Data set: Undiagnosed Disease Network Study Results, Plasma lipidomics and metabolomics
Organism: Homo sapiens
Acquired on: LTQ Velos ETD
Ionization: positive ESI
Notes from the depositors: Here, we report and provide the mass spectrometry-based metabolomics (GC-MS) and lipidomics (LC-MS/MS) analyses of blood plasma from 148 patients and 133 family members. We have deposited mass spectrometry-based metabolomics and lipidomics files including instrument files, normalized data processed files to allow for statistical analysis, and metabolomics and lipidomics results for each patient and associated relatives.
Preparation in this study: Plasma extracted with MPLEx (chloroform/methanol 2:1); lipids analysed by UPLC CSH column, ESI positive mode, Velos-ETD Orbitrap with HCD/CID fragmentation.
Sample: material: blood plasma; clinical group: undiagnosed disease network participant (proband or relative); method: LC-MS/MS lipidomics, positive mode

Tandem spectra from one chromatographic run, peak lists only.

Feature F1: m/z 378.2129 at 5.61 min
360.167	999
361.265	923
99.093	645
115.122	601
113.121	370
157.126	355
123.155	339
141.186	337
248.191	299
343.018	203
137.181	178
318.171	176
155.141	171
131.099	168
231.031	147
332.287	116
109.148	115
322.127	93
213.231	89
125.157	82
195.150	73
139.139	72
320.289	71
138.140	67
184.921	67
341.664	62
336.909	61
289.285	60
262.192	60
159.176	57
301.225	57
143.111	57
127.146	57
267.976	55
153.063	52
247.221	50

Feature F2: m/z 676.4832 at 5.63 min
618.457	999
576.274	135
617.573	105
577.033	73

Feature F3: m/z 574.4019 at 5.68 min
557.372	999
539.399	660
556.633	608
511.397	161
555.634	136
481.058	134
497.353	124
517.723	101
514.330	94
521.382	93
401.383	86
444.289	80
195.132	78
502.423	76
474.316	75
498.406	72
487.352	69
506.862	62
123.109	61
516.411	61
169.087	59
496.714	57
523.418	57
271.217	54
529.479	53
311.164	53
211.159	53
515.328	52
155.159	51
295.186	48
453.240	48
565.250	48
293.257	47
530.305	47
239.218	47
499.365	46

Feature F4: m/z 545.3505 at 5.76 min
527.171	999
528.266	880
445.399	792
487.290	580
485.331	572
446.269	520
473.032	426
509.426	319
510.401	302
345.195	241
337.213	238
471.228	225
362.109	224
495.591	221
515.358	214
357.323	209
457.226	206
469.384	194
441.317	192
499.331	186
491.140	169
429.958	163
339.295	144
501.408	130
534.776	130
420.289	129
254.247	129
443.343	129
447.029	128
482.068	127
181.131	122
536.422	115
421.838	110
360.161	110
303.107	105
455.398	103

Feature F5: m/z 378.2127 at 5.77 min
361.221	999
360.251	752
99.056	566
115.007	517
97.026	439
248.097	405
141.034	304
123.089	283
113.089	279
111.056	272
157.098	258
343.259	213
155.136	178
142.079	162
101.131	161
109.046	153
137.109	153
369.345	148
290.220	145
131.034	145
332.365	134
116.026	119
318.152	111
322.160	105
139.094	102
85.070	87
159.053	85
149.112	84
179.194	83
98.010	68
354.767	66
181.172	64
359.294	62
319.305	62
125.107	61
168.955	60

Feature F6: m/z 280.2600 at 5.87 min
263.217	999
245.248	441
280.258	172
262.164	110
165.179	44

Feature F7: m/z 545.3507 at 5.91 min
528.380	999
527.420	849
510.415	462
464.277	377
501.222	341
375.225	315
474.067	308
359.239	308
457.194	298
443.263	272
269.131	230
363.236	225
487.394	208
495.296	207
415.264	162
319.215	156
431.296	148
484.786	145
509.460	139
485.399	128
481.753	125
473.269	125
372.933	119
326.041	117
313.201	115
383.287	115
482.392	115
187.183	115
357.394	112
337.748	112
397.345	110
197.237	106
299.174	104
427.371	103
256.137	99
429.379	98

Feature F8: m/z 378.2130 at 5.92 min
360.321	999
361.168	628
248.038	495
115.080	460
157.113	459
99.030	440
97.128	393
343.286	270
101.049	269
137.050	263
116.129	236
332.393	236
123.157	194
318.224	147
342.402	139
290.334	119
327.123	106
322.249	104
159.165	103
155.175	94
139.127	93
109.085	88
171.137	85
203.080	84
142.125	82
321.112	81
296.180	76
135.095	74
153.092	72
163.071	72
143.159	71
302.298	65
320.201	64
319.338	63
264.195	63
121.118	63

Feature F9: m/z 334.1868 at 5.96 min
317.166	999
316.260	702
101.110	430
171.126	414
169.141	324
97.093	269
149.122	221
113.118	210
157.075	183
111.070	176
276.187	142
99.135	136
215.201	132
141.037	120
167.205	117
274.312	114
109.132	109
299.291	108
123.127	103
204.254	102
163.161	93
187.127	88
288.191	85
125.142	75
259.153	74
306.222	69
222.187	62
131.064	54
229.239	48
168.106	45
304.289	44
239.238	43
127.154	41

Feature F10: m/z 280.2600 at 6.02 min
263.255	999
245.262	435
165.176	51
179.211	45

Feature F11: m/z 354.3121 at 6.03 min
336.228	999
337.225	317
308.222	261
103.064	179
294.226	162
296.241	148
175.155	93
318.278	90
267.135	81
266.228	81
222.157	80
178.141	60
252.995	60
223.177	58
116.082	58
295.135	57
298.228	53
278.288	51
123.111	51
326.289	47
210.219	43
170.179	42
168.110	42
297.136	40

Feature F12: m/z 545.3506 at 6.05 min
527.355	999
528.374	744
526.374	528
510.353	299
457.448	266
536.482	220
487.286	211
329.011	178
415.176	163
485.292	158
509.403	145
385.251	125
359.446	123
265.298	112
478.483	110
499.275	109
184.079	107
471.323	103
467.420	101
267.169	100
373.289	98
469.185	98
266.251	92
473.310	89
503.269	87
327.251	86
185.106	86
289.171	85
223.199	85
196.091	82
347.152	81
501.194	79
390.352	78
338.396	77
386.349	76
355.383	75

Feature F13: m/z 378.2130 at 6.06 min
361.211	999
360.295	872
99.030	686
115.018	538
157.092	502
113.027	470
322.262	469
248.180	343
122.976	341
318.190	283
155.199	253
343.095	244
141.154	235
95.121	227
159.189	199
342.261	196
332.382	190
116.045	158
139.069	144
171.092	136
109.124	123
142.107	115
131.025	114
359.417	111
227.217	106
195.064	100
271.014	88
145.186	80
152.169	79
177.221	77
283.081	77
216.228	76
127.159	75
221.130	74
125.091	67
337.242	66

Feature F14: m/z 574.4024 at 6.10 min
481.093	999
481.902	212
557.315	131
539.365	95
472.566	69
565.192	55
556.529	48

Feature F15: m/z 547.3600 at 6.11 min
529.462	999
530.362	626
487.269	458
512.375	267
538.778	177
485.529	176
417.332	157
489.364	131
488.245	131
243.145	127
528.508	125
459.309	118
221.172	111
473.132	101
475.382	96
447.171	94
511.430	91
470.377	89
320.760	84
483.485	82
265.186	78
361.301	78
541.138	77
441.468	77
373.210	71
177.229	67
285.843	67
350.077	67
271.270	66
133.111	64
493.503	61
395.276	59
491.451	59
453.218	57
303.144	54
289.242	54

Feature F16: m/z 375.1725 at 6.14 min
319.110	999
375.173	583
263.047	463

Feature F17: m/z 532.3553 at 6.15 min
487.272	999
431.218	227
515.282	96

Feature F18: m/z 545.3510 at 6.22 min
527.475	999
528.334	672
478.359	485
485.179	442
487.395	390
451.446	289
472.200	224
466.910	220
488.585	204
510.349	184
441.047	148
499.396	142
241.186	141
457.313	135
341.188	133
253.247	131
181.105	129
397.308	127
469.419	124
459.264	116
415.096	113
453.427	110
501.674	110
482.575	105
211.180	103
169.097	103
533.494	102
473.796	101
500.417	99
366.196	96
201.209	92
425.229	90
411.483	88
372.379	80
385.113	77
195.154	76

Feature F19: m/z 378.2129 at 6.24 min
360.313	999
361.254	959
115.057	796
97.098	687
248.121	650
99.083	528
113.008	523
157.057	405
123.132	380
95.078	360
101.105	347
140.974	298
343.221	284
332.222	234
142.055	204
318.256	157
137.097	140
231.206	134
337.182	132
281.215	120
125.054	119
191.111	104
207.810	103
109.128	100
322.319	99
139.177	93
300.206	93
363.303	92
83.108	88
119.142	88
359.352	87
159.052	85
227.267	82
187.219	80
171.126	78
301.288	77

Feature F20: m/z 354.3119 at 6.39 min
336.278	999
116.112	472
308.288	330
337.240	298
103.090	256
318.295	151
175.200	145
296.286	98
267.076	88
295.307	82
319.236	76
266.251	68
309.137	47
225.111	46
252.296	46
297.302	40

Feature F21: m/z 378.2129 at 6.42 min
360.282	999
115.074	619
361.143	564
99.081	454
157.151	376
141.108	376
97.047	363
111.072	285
248.122	281
123.096	257
113.110	217
101.131	205
359.229	169
95.112	163
109.117	149
290.340	143
343.240	137
315.197	136
327.154	117
142.127	95
126.914	93
137.090	92
231.039	86
320.134	85
171.017	81
159.137	75
121.150	71
193.026	69
263.117	67
311.258	66
131.138	66
125.064	65
155.197	64
196.206	62
331.806	61
336.267	61

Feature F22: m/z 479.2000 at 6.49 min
273.030	999
479.195	313
117.010	233
127.016	231
147.021	225
243.019	188
209.058	163
179.047	160
353.189	134
227.068	93
323.177	84
195.042	76
165.031	44

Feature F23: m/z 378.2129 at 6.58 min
360.274	999
361.229	908
115.013	687
157.118	651
99.029	650
141.140	464
248.248	403
123.131	397
111.068	372
113.123	342
101.093	271
318.279	191
290.271	163
142.181	150
171.199	147
155.104	137
230.969	134
93.097	130
95.064	127
336.309	124
332.273	104
285.203	95
139.103	95
151.189	92
159.128	88
79.108	86
259.165	81
206.265	79
165.212	79
303.182	77
304.341	77
317.117	76
196.224	74
125.054	73
264.262	67
98.102	65

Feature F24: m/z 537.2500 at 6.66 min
478.866	999
419.853	536
322.915	182
304.905	176
360.839	111
435.848	98
453.858	87
436.856	68

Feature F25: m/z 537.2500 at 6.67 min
478.882	999
419.838	975
477.832	345
437.363	241
519.374	230
476.985	144
436.661	133
520.253	98
407.224	66
418.878	60
495.753	52
293.199	51
480.145	51
491.244	50
501.378	48
449.233	44

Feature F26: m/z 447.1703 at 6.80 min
447.171	999
336.158	107
392.058	78
391.093	53
335.054	33
272.202	26
280.085	20
431.242	14
430.293	13
258.968	13
279.054	12
216.105	11
223.066	8
429.371	8
215.116	7
209.053	6
242.224	6
224.017	6
413.214	5
318.203	5

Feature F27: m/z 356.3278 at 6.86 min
338.253	999
339.325	599
264.240	265
282.228	247
296.312	215
310.249	182
267.153	171
255.263	169
256.317	167
181.083	151
311.341	148
321.250	141
320.306	135
297.202	125
315.229	123
292.112	97
209.216	83
298.141	79
227.079	73
197.230	68
280.776	67
118.158	63
278.998	62
295.311	60
276.208	56
198.201	55
169.116	55
241.250	54
109.094	53
284.225	53
312.891	52
212.027	52
268.217	52
192.988	47
240.260	47
219.219	45

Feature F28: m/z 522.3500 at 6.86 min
184.074	999
522.346	546
104.107	465
185.077	385
186.078	275
105.110	155
504.336	150

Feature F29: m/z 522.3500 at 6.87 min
504.341	999
503.393	357
184.042	251
185.071	103
186.158	61

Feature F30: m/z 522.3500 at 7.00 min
184.074	999
104.107	420
185.077	356
186.078	288
522.346	259
105.110	132
504.336	112
